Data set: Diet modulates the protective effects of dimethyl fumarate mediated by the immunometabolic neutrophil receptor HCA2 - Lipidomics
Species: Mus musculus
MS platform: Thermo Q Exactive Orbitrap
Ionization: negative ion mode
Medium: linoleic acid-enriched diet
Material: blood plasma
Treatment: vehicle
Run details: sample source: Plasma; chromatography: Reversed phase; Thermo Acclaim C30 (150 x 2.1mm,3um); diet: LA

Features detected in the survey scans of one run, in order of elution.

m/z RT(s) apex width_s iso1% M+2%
1249.050 1612 4.1e4 28 - -
707.429 1612 4.0e4 18 - -
640.335 1612 4.0e4 23 - -
696.397 1612 4.0e4 17 - -
816.554 1627 5.7e4 38 - -
844.585 1627 4.4e4 19 - -
762.490 1629 4.2e4 42 - -
1136.787 1634 5.7e4 22 - -
732.460 1646 1.4e5 85 - -
677.400 1646 1.2e5 33 - -
704.429 1649 1.8e5 44 - -
678.395 1649 1.1e5 33 - -
760.491 1649 1.0e5 34 46 -
649.369 1649 7.4e4 24 - -
650.363 1649 7.3e4 25 44 -
670.732 1649 5.4e4 18 - -
788.523 1650 7.6e4 44 - -
694.400 1650 6.7e4 40 37 -
793.840 1650 4.6e4 44 - -
722.431 1650 4.5e4 41 43 59
684.748 1650 4.0e4 18 - -
1221.019 1653 3.9e4 103 - -
1133.799 1656 4.3e4 57 - -
1065.816 1664 4.4e4 345 - -
1190.757 1706 4.1e4 194 - -
670.732 1729 4.5e4 12 - -
861.828 1734 4.4e4 23 - -
521.892 1742 4.0e4 74 - -
983.789 1756 4.7e4 38 - -
1065.811 1768 3.9e4 169 - -
910.772 1804 3.9e4 546 - -
718.481 1893 4.2e4 381 - -
793.840 1894 4.3e4 85 - -
728.473 1908 5.5e4 36 - -
589.880 1908 5.0e4 441 - -
700.478 1916 8.2e4 344 - -
705.432 1916 8.0e4 150 - -
672.446 1923 5.4e4 29 - -
701.481 1923 4.0e4 71 - -
714.458 1930 1.9e5 516 - -
